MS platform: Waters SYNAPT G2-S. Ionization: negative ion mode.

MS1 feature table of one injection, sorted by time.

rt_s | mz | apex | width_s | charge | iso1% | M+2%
663 | 352.947 | 2.0e2 | 36 | - | - | -
663 | 496.944 | 1.7e2 | 25 | - | - | -
663 | 426.834 | 1.2e2 | 36 | - | - | -
667 | 626.787 | 4.3e2 | 20 | - | - | -
667 | 318.952 | 2.6e2 | 84 | - | - | -
667 | 221.956 | 1.7e2 | 48 | - | - | -
672 | 625.188 | 1.4e3 | 31 | 1 | 30 | -
672 | 845.123 | 4.2e2 | 35 | - | - | -
672 | 168.989 | 2.0e2 | 43 | - | - | -
675 | 505.187 | 1.7e3 | 31 | 1 | 28 | 18
675 | 709.149 | 1.1e3 | 35 | 1 | 21 | -
675 | 492.360 | 7.3e2 | 84 | - | - | -
675 | 793.111 | 5.9e2 | 28 | - | - | -
675 | 479.184 | 5.9e2 | 35 | - | - | -
675 | 741.096 | 2.8e2 | 20 | - | - | -
675 | 605.115 | 2.0e2 | 20 | - | - | -
675 | 218.989 | 2.0e2 | 60 | - | - | -
680 | 557.200 | 1.9e3 | 25 | 1 | 28 | -
680 | 641.161 | 1.4e3 | 31 | 1 | 24 | 16
680 | 573.175 | 1.0e3 | 31 | - | - | -
680 | 693.175 | 6.6e2 | 31 | - | - | -
680 | 657.133 | 5.8e2 | 23 | 1 | 46 | -
680 | 589.138 | 5.8e2 | 35 | 1 | 28 | -
680 | 481.184 | 2.8e2 | 28 | - | - | -
680 | 809.082 | 2.5e2 | 23 | - | - | -
683 | 725.122 | 6.0e2 | 31 | - | - | -
683 | 806.623 | 3.7e2 | 44 | - | - | -
683 | 244.972 | 2.7e2 | 44 | - | - | -
683 | 533.239 | 2.5e2 | 28 | - | - | -
683 | 195.063 | 2.4e2 | 36 | - | - | -
683 | 171.947 | 2.0e2 | 28 | - | - | -
683 | 263.878 | 1.7e2 | 48 | - | - | -
688 | 777.135 | 5.6e2 | 40 | - | - | -
688 | 422.124 | 4.5e2 | 12 | - | - | -
688 | 776.559 | 4.4e2 | 36 | - | - | -
688 | 209.079 | 3.7e2 | 41 | - | - | -
692 | 233.154 | 3.5e2 | 48 | - | - | -
692 | 772.530 | 2.2e2 | 33 | - | - | -
692 | 444.297 | 1.8e2 | 25 | - | - | -
692 | 434.854 | 1.8e2 | 33 | - | - | -
695 | 513.308 | 2.5e2 | 20 | - | - | -
695 | 490.813 | 2.2e2 | 51 | - | - | -
695 | 164.035 | 2.0e2 | 44 | - | - | -
700 | 491.358 | 1.7e3 | 84 | - | - | -
700 | 691.531 | 2.5e2 | 48 | - | - | -
700 | 656.882 | 2.1e2 | 28 | - | - | -
700 | 726.720 | 2.0e2 | 60 | - | - | -
700 | 120.056 | 1.3e2 | 20 | - | - | -
703 | 142.996 | 3.5e2 | 33 | - | - | -
703 | 410.315 | 3.2e2 | 96 | - | - | -
703 | 773.794 | 2.5e2 | 40 | - | - | -
703 | 348.997 | 2.4e2 | 35 | - | - | -
703 | 151.002 | 2.3e2 | 60 | - | - | -
703 | 808.836 | 2.1e2 | 40 | - | - | -
703 | 173.083 | 2.0e2 | 28 | - | - | -
703 | 664.874 | 1.7e2 | 28 | - | - | -
703 | 386.932 | 1.6e2 | 36 | - | - | -
703 | 267.955 | 1.6e2 | 36 | - | - | -
708 | 381.174 | 8.3e2 | 79 | - | - | -
708 | 824.814 | 3.3e2 | 28 | - | - | -
708 | 328.128 | 3.2e2 | 72 | - | - | -
708 | 796.709 | 2.4e2 | 92 | - | - | -
708 | 677.434 | 2.4e2 | 72 | - | - | -
708 | 141.020 | 1.7e2 | 32 | - | - | -
711 | 397.226 | 1.2e3 | 49 | - | - | -
711 | 452.202 | 4.8e2 | 16 | - | - | -
711 | 406.854 | 4.0e2 | 36 | - | - | -
711 | 465.304 | 3.7e2 | 71 | - | - | -
711 | 181.002 | 3.1e2 | 140 | - | - | -
711 | 376.949 | 3.1e2 | 60 | - | - | -
711 | 655.421 | 2.9e2 | 81 | - | - | -
711 | 232.975 | 2.8e2 | 72 | - | - | -
711 | 186.929 | 2.2e2 | 51 | - | - | -
711 | 518.816 | 1.9e2 | 76 | - | - | -
711 | 346.959 | 1.7e2 | 40 | - | - | -
716 | 265.108 | 1.1e3 | 53 | - | - | -
716 | 167.034 | 3.1e2 | 84 | - | - | -
716 | 752.727 | 2.7e2 | 23 | - | - | -
716 | 692.539 | 2.7e2 | 88 | - | - | -
716 | 474.848 | 2.5e2 | 48 | - | - | -
720 | 361.166 | 1.2e3 | 36 | 1 | 21 | -
720 | 144.045 | 5.4e2 | 101 | - | - | -
720 | 654.791 | 5.2e2 | 32 | - | - | -
720 | 395.245 | 4.8e2 | 40 | - | - | -
720 | 158.082 | 3.5e2 | 254 | - | - | -
720 | 233.156 | 3.1e2 | 93 | - | - | -
720 | 544.828 | 2.7e2 | 33 | - | - | -
720 | 271.027 | 2.3e2 | 53 | - | - | -
720 | 251.051 | 2.2e2 | 68 | - | - | -
723 | 361.168 | 9.6e2 | 28 | 1 | 25 | -
723 | 398.228 | 3.7e2 | 28 | - | - | -
723 | 206.988 | 3.3e2 | 96 | - | - | -
723 | 151.040 | 3.0e2 | 76 | - | - | -
723 | 129.019 | 2.6e2 | 48 | - | - | -
723 | 144.066 | 2.5e2 | 84 | - | - | -
723 | 131.072 | 2.4e2 | 28 | - | - | -
723 | 392.878 | 2.3e2 | 69 | - | - | -
723 | 265.877 | 2.1e2 | 23 | - | - | -
728 | 752.734 | 3.6e2 | 56 | - | - | -
728 | 197.991 | 3.1e2 | 129 | - | - | -
728 | 596.886 | 3.0e2 | 53 | - | - | -
728 | 680.801 | 2.6e2 | 51 | - | - | -
728 | 510.882 | 2.4e2 | 48 | - | - | -
728 | 684.744 | 2.2e2 | 32 | - | - | -
728 | 224.914 | 1.9e2 | 36 | - | - | -
731 | 385.162 | 7.4e2 | 25 | - | - | -
731 | 394.175 | 3.7e2 | 81 | - | - | -
731 | 448.833 | 2.0e2 | 28 | - | - | -
731 | 160.041 | 1.7e2 | 48 | - | - | -
736 | 327.191 | 7.7e2 | 64 | - | - | -
736 | 600.781 | 4.5e2 | 96 | - | - | -
736 | 323.190 | 4.5e2 | 36 | - | - | -
736 | 257.048 | 3.3e2 | 132 | - | - | -
736 | 237.112 | 2.3e2 | 53 | - | - | -
736 | 226.071 | 2.1e2 | 51 | - | - | -
739 | 327.127 | 9.3e2 | 101 | 1 | 17 | -
739 | 453.199 | 3.4e2 | 40 | - | - | -
739 | 489.157 | 3.1e2 | 48 | - | - | -
739 | 237.036 | 2.6e2 | 104 | - | - | -
739 | 154.997 | 2.6e2 | 60 | - | - | -
739 | 352.947 | 2.4e2 | 28 | - | - | -
739 | 496.950 | 2.4e2 | 43 | - | - | -
744 | 327.182 | 1.4e3 | 44 | - | - | -
744 | 756.826 | 6.1e2 | 33 | - | - | -
744 | 473.181 | 6.1e2 | 68 | - | - | -
744 | 542.830 | 4.5e2 | 48 | - | - | -
744 | 308.961 | 3.0e2 | 106 | - | - | -
744 | 409.145 | 2.9e2 | 96 | - | - | -
744 | 201.113 | 2.4e2 | 80 | - | - | -
744 | 832.791 | 2.2e2 | 25 | - | - | -
748 | 586.803 | 3.8e2 | 64 | - | - | -
748 | 263.059 | 3.2e2 | 73 | - | - | -
748 | 251.130 | 3.1e2 | 71 | - | - | -
748 | 512.923 | 2.9e2 | 73 | - | - | -
748 | 185.006 | 2.3e2 | 64 | - | - | -
748 | 836.696 | 2.2e2 | 68 | - | - | -
748 | 262.978 | 1.8e2 | 53 | - | - | -
748 | 529.146 | 1.8e2 | 43 | - | - | -
751 | 820.715 | 5.2e2 | 43 | - | - | -
751 | 441.253 | 5.0e2 | 48 | - | - | -
751 | 642.765 | 4.5e2 | 88 | - | - | -
751 | 670.768 | 4.1e2 | 36 | - | - | -
751 | 278.970 | 3.3e2 | 69 | - | - | -
751 | 726.728 | 3.2e2 | 71 | - | - | -
751 | 357.163 | 3.1e2 | 48 | - | - | -
751 | 442.895 | 3.1e2 | 71 | - | - | -
751 | 544.870 | 1.9e2 | 40 | - | - | -
751 | 674.857 | 1.9e2 | 89 | - | - | -
751 | 768.706 | 1.8e2 | 53 | - | - | -
751 | 779.517 | 1.6e2 | 23 | - | - | -
756 | 250.145 | 3.8e2 | 36 | - | - | -
756 | 135.046 | 3.3e2 | 68 | - | - | -
756 | 308.916 | 2.9e2 | 128 | - | - | -
756 | 721.784 | 2.9e2 | 89 | - | - | -
756 | 325.112 | 2.0e2 | 36 | - | - | -
759 | 213.015 | 1.5e3 | 140 | - | - | -
759 | 134.047 | 8.2e2 | 88 | - | - | -
759 | 196.025 | 5.3e2 | 76 | - | - | -
759 | 558.802 | 3.9e2 | 113 | - | - | -
759 | 138.020 | 3.8e2 | 144 | - | - | -
759 | 754.730 | 3.0e2 | 68 | - | - | -
759 | 228.981 | 2.7e2 | 89 | - | - | -
759 | 139.002 | 2.5e2 | 56 | - | - | -
759 | 838.682 | 2.3e2 | 28 | - | - | -
759 | 824.763 | 2.2e2 | 33 | - | - | -
759 | 417.887 | 1.9e2 | 28 | - | - | -
759 | 798.716 | 1.6e2 | 36 | - | - | -
764 | 157.012 | 1.3e3 | 133 | - | - | -
764 | 322.893 | 5.6e2 | 116 | - | - | -
764 | 254.905 | 4.7e2 | 68 | - | - | -
764 | 311.202 | 3.8e2 | 155 | - | - | -
764 | 764.761 | 3.6e2 | 84 | - | - | -
764 | 778.749 | 3.1e2 | 48 | - | - | -
764 | 151.000 | 2.8e2 | 36 | - | - | -
764 | 428.962 | 2.6e2 | 112 | - | - | -
764 | 353.163 | 2.6e2 | 56 | - | - | -
764 | 696.825 | 2.5e2 | 28 | - | - | -
764 | 574.777 | 2.5e2 | 69 | - | - | -
764 | 232.977 | 2.4e2 | 23 | - | - | -
764 | 192.971 | 2.4e2 | 32 | - | - | -
764 | 816.823 | 1.5e2 | 36 | - | - | -
768 | 762.765 | 6.4e2 | 48 | - | - | -
768 | 805.623 | 6.2e2 | 93 | - | - | -
768 | 341.005 | 5.2e2 | 36 | - | - | -
768 | 145.050 | 3.0e2 | 112 | - | - | -
768 | 684.743 | 2.5e2 | 28 | - | - | -
768 | 680.846 | 2.4e2 | 48 | - | - | -
768 | 337.205 | 2.4e2 | 45 | - | - | -
768 | 337.036 | 2.2e2 | 28 | - | - | -
768 | 362.933 | 1.6e2 | 45 | - | - | -
768 | 231.945 | 1.5e2 | 35 | - | - | -
772 | 842.768 | 4.4e2 | 28 | - | - | -
772 | 485.280 | 3.7e2 | 48 | - | - | -
772 | 338.867 | 3.5e2 | 112 | - | - | -
772 | 350.897 | 3.5e2 | 28 | - | - | -
772 | 135.895 | 3.3e2 | 33 | - | - | -
772 | 825.723 | 2.5e2 | 53 | - | - | -
772 | 492.812 | 2.5e2 | 52 | - | - | -
772 | 249.114 | 2.5e2 | 32 | - | - | -
772 | 728.726 | 2.4e2 | 48 | - | - | -
772 | 664.870 | 2.0e2 | 52 | - | - | -
772 | 135.971 | 2.0e2 | 51 | - | - | -
772 | 449.313 | 2.0e2 | 81 | - | - | -
776 | 490.817 | 4.0e2 | 36 | - | - | -
776 | 137.025 | 3.5e2 | 25 | - | - | -
776 | 187.097 | 3.5e2 | 96 | - | - | -
776 | 376.946 | 3.4e2 | 45 | - | - | -
776 | 448.832 | 2.9e2 | 32 | - | - | -
776 | 321.044 | 2.8e2 | 71 | - | - | -
776 | 157.051 | 2.5e2 | 36 | - | - | -
779 | 239.068 | 4.4e2 | 88 | - | - | -
779 | 501.848 | 3.7e2 | 53 | - | - | -
779 | 234.974 | 2.8e2 | 32 | - | - | -
779 | 585.810 | 2.8e2 | 73 | - | - | -
779 | 169.012 | 1.7e2 | 51 | - | - | -
784 | 172.098 | 4.3e2 | 116 | - | - | -
787 | 390.881 | 5.6e2 | 73 | - | - | -
787 | 696.776 | 4.4e2 | 106 | - | - | -
787 | 444.936 | 3.5e2 | 117 | - | - | -
787 | 158.083 | 3.2e2 | 21 | - | - | -
792 | 132.868 | 1.2e3 | 48 | - | - | -
792 | 136.863 | 6.8e2 | 20 | - | - | -
792 | 365.237 | 6.4e2 | 28 | - | - | -
792 | 180.924 | 5.3e2 | 16 | - | - | -
792 | 182.921 | 4.6e2 | 28 | - | - | -
792 | 654.793 | 4.4e2 | 56 | - | - | -
792 | 399.179 | 4.2e2 | 32 | - | - | -
792 | 474.842 | 4.2e2 | 84 | - | - | -
796 | 339.200 | 1.9e3 | 37 | 1 | 24 | -
796 | 736.754 | 1.4e3 | 20 | - | - | -
796 | 722.780 | 1.3e3 | 17 | - | - | -
796 | 432.857 | 1.2e3 | 53 | - | - | -
796 | 584.806 | 1.2e3 | 61 | - | - | -
796 | 306.919 | 1.0e3 | 105 | - | - | -
796 | 283.110 | 8.9e2 | 29 | - | - | -
796 | 292.986 | 8.5e2 | 116 | - | - | -
796 | 280.908 | 8.0e2 | 96 | - | - | -
796 | 362.237 | 8.0e2 | 25 | - | - | -
796 | 610.817 | 7.5e2 | 56 | - | - | -
796 | 516.817 | 7.2e2 | 21 | - | - | -
796 | 820.717 | 6.9e2 | 45 | - | - | -
796 | 626.790 | 6.7e2 | 45 | - | - | -
796 | 418.882 | 5.8e2 | 73 | - | - | -
796 | 266.933 | 5.6e2 | 73 | - | - | -
796 | 350.893 | 5.5e2 | 45 | - | - | -
796 | 752.728 | 5.3e2 | 53 | - | - | -
796 | 364.870 | 5.2e2 | 84 | - | - | -
796 | 805.748 | 5.2e2 | 33 | - | - | -
796 | 794.718 | 3.5e2 | 56 | - | - | -
796 | 644.761 | 3.3e2 | 49 | - | - | -
801 | 774.793 | 1.8e3 | 17 | - | - | -
801 | 622.844 | 1.5e3 | 17 | - | - | -
801 | 706.806 | 1.4e3 | 17 | - | - | -
801 | 842.780 | 1.3e3 | 12 | - | - | -
801 | 537.889 | 1.2e3 | 20 | - | - | -
801 | 746.792 | 1.2e3 | 12 | - | - | -
801 | 196.947 | 1.2e3 | 104 | - | - | -
801 | 690.834 | 1.2e3 | 20 | - | - | -
801 | 806.740 | 1.1e3 | 20 | - | - | -
801 | 694.778 | 8.7e2 | 65 | - | - | -
801 | 846.726 | 8.5e2 | 20 | - | - | -
801 | 128.960 | 6.8e2 | 93 | - | - | -
801 | 778.513 | 6.6e2 | 25 | - | - | -
801 | 778.742 | 6.6e2 | 20 | - | - | -
801 | 442.894 | 5.9e2 | 28 | - | - | -
801 | 738.752 | 5.4e2 | 24 | - | - | -
801 | 528.853 | 4.9e2 | 12 | - | - | -
801 | 832.749 | 4.9e2 | 17 | - | - | -
801 | 764.766 | 4.9e2 | 25 | - | - | -
801 | 360.972 | 4.7e2 | 25 | - | - | -
801 | 544.828 | 3.6e2 | 56 | - | - | -
804 | 673.322 | 1.9e3 | 20 | - | - | -
804 | 322.904 | 1.5e3 | 15 | - | - | -
804 | 526.856 | 1.2e3 | 24 | - | - | -
804 | 377.246 | 1.1e3 | 33 | - | - | -
804 | 529.067 | 1.0e3 | 12 | - | - | -
804 | 573.180 | 6.6e2 | 20 | - | - | -
804 | 459.211 | 6.3e2 | 17 | - | - | -
804 | 255.233 | 6.3e2 | 29 | - | - | -
804 | 124.007 | 6.0e2 | 29 | - | - | -
804 | 274.885 | 3.5e2 | 40 | - | - | -
804 | 376.905 | 2.8e2 | 40 | - | - | -
808 | 187.942 | 1.5e3 | 17 | - | - | -
808 | 458.865 | 1.1e3 | 25 | - | - | -
808 | 793.397 | 1.1e3 | 17 | - | - | -
808 | 231.932 | 9.2e2 | 12 | - | - | -
808 | 791.387 | 8.7e2 | 17 | - | - | -
808 | 476.839 | 4.1e2 | 73 | - | - | -
808 | 265.110 | 4.1e2 | 29 | - | - | -
812 | 435.206 | 1.7e3 | 12 | - | - | -
812 | 437.221 | 1.4e3 | 20 | - | - | -
812 | 344.154 | 1.4e3 | 17 | - | - | -
812 | 541.029 | 5.4e2 | 21 | - | - | -
812 | 191.019 | 4.2e2 | 48 | - | - | -
812 | 182.908 | 2.5e2 | 61 | - | - | -
816 | 150.915 | 1.1e3 | 36 | - | - | -
816 | 129.976 | 6.0e2 | 40 | - | - | -
816 | 280.839 | 4.1e2 | 40 | - | - | -
816 | 326.845 | 3.9e2 | 81 | - | - | -
816 | 390.832 | 3.2e2 | 23 | - | - | -
816 | 192.890 | 2.3e2 | 28 | - | - | -
816 | 187.006 | 2.2e2 | 36 | - | - | -
821 | 184.877 | 1.7e3 | 16 | - | - | -
821 | 186.856 | 1.4e3 | 20 | - | - | -
821 | 214.965 | 1.3e3 | 16 | - | - | -
821 | 164.927 | 1.3e3 | 37 | - | - | -
821 | 168.989 | 1.1e3 | 20 | - | - | -
821 | 176.901 | 8.7e2 | 13 | - | - | -
821 | 160.018 | 8.1e2 | 20 | - | - | -
821 | 149.994 | 7.7e2 | 20 | - | - | -
821 | 321.043 | 7.4e2 | 20 | - | - | -
821 | 254.958 | 7.2e2 | 20 | - | - | -
821 | 238.870 | 7.2e2 | 16 | - | - | -
821 | 280.974 | 7.1e2 | 23 | - | - | -
821 | 136.863 | 6.4e2 | 16 | - | - | -
821 | 230.997 | 6.4e2 | 20 | - | - | -
821 | 204.980 | 3.8e2 | 20 | - | - | -
821 | 173.997 | 3.5e2 | 32 | - | - | -
824 | 320.935 | 1.7e3 | 20 | - | - | -
824 | 200.987 | 1.6e3 | 25 | - | - | -
824 | 244.887 | 9.2e2 | 23 | - | - | -
824 | 320.035 | 5.2e2 | 20 | - | - | -
824 | 215.001 | 5.1e2 | 20 | - | - | -
824 | 279.857 | 4.4e2 | 12 | - | - | -
824 | 199.007 | 4.0e2 | 20 | - | - | -
824 | 411.977 | 3.7e2 | 25 | - | - | -
829 | 207.994 | 1.7e3 | 23 | - | - | -
829 | 422.981 | 1.6e3 | 23 | 1 | 14 | -
829 | 194.905 | 1.3e3 | 33 | - | - | -
829 | 264.872 | 8.9e2 | 49 | - | - | -
829 | 200.996 | 5.9e2 | 23 | - | - | -
829 | 631.183 | 5.5e2 | 20 | - | - | -
829 | 684.092 | 4.7e2 | 15 | - | - | -
829 | 307.855 | 3.9e2 | 61 | - | - | -
829 | 206.972 | 3.8e2 | 16 | - | - | -
829 | 400.846 | 3.6e2 | 28 | - | - | -
829 | 359.871 | 3.1e2 | 20 | - | - | -
832 | 240.870 | 3.6e2 | 28 | - | - | -
832 | 173.871 | 3.0e2 | 20 | - | - | -
832 | 338.813 | 2.8e2 | 36 | - | - | -
832 | 261.875 | 2.4e2 | 64 | - | - | -
836 | 240.903 | 6.9e2 | 20 | - | - | -
836 | 371.899 | 4.9e2 | 20 | - | - | -
836 | 170.888 | 4.6e2 | 44 | - | - | -
836 | 237.908 | 4.0e2 | 48 | - | - | -
836 | 246.867 | 3.6e2 | 41 | - | - | -
836 | 459.830 | 3.5e2 | 28 | - | - | -
836 | 413.771 | 3.3e2 | 44 | - | - | -
836 | 340.816 | 2.6e2 | 44 | - | - | -
836 | 427.857 | 2.6e2 | 31 | - | - | -
841 | 168.890 | 1.2e3 | 76 | - | - | -
841 | 430.773 | 1.0e3 | 43 | - | - | -
841 | 424.816 | 7.6e2 | 28 | - | - | -
841 | 492.738 | 3.2e2 | 25 | - | - | -
841 | 572.705 | 2.9e2 | 28 | - | - | -
841 | 403.815 | 2.6e2 | 40 | - | - | -
841 | 268.834 | 2.5e2 | 28 | - | - | -
841 | 339.918 | 2.4e2 | 36 | - | - | -
841 | 232.923 | 2.4e2 | 48 | - | - | -
841 | 347.814 | 1.7e2 | 40 | - | - | -
844 | 352.853 | 1.3e3 | 40 | - | - | -
844 | 272.829 | 9.4e2 | 64 | - | - | -
844 | 413.804 | 6.3e2 | 20 | - | - | -
844 | 271.873 | 5.8e2 | 48 | - | - | -
844 | 343.915 | 5.1e2 | 68 | - | - | -
844 | 248.848 | 3.8e2 | 36 | - | - | -
844 | 294.830 | 3.7e2 | 72 | - | - | -
844 | 342.843 | 3.6e2 | 36 | - | - | -
844 | 330.818 | 2.9e2 | 25 | - | - | -
844 | 381.796 | 2.9e2 | 20 | - | - | -
844 | 388.799 | 2.6e2 | 31 | - | - | -
844 | 238.876 | 2.6e2 | 21 | - | - | -
844 | 164.935 | 2.2e2 | 53 | - | - | -
849 | 358.810 | 1.1e3 | 48 | - | - | -
849 | 488.827 | 4.4e2 | 23 | - | - | -
849 | 347.799 | 4.1e2 | 41 | - | - | -
849 | 474.790 | 3.1e2 | 40 | - | - | -
849 | 364.766 | 2.8e2 | 25 | - | - | -
849 | 241.901 | 2.6e2 | 36 | - | - | -
849 | 414.752 | 2.2e2 | 16 | - | - | -
852 | 426.797 | 8.5e2 | 59 | - | - | -
852 | 383.834 | 3.3e2 | 35 | - | - | -
852 | 368.789 | 3.1e2 | 40 | - | - | -
852 | 409.832 | 3.0e2 | 23 | - | - | -
852 | 417.783 | 2.8e2 | 44 | - | - | -
852 | 227.848 | 2.5e2 | 40 | - | - | -
852 | 185.893 | 2.4e2 | 23 | - | - | -
857 | 387.791 | 1.1e3 | 41 | - | - | -
857 | 271.836 | 9.6e2 | 63 | - | - | -
857 | 240.905 | 5.8e2 | 20 | - | - | -
857 | 489.732 | 5.5e2 | 61 | - | - | -
857 | 167.882 | 5.2e2 | 56 | - | - | -
857 | 248.842 | 4.0e2 | 48 | - | - | -
857 | 274.824 | 3.7e2 | 59 | - | - | -
857 | 471.801 | 3.4e2 | 36 | - | - | -
857 | 343.845 | 3.3e2 | 56 | - | - | -
857 | 392.826 | 3.2e2 | 36 | - | - | -
857 | 532.717 | 3.0e2 | 31 | - | - | -
857 | 582.773 | 2.4e2 | 52 | - | - | -
857 | 359.874 | 2.3e2 | 25 | - | - | -
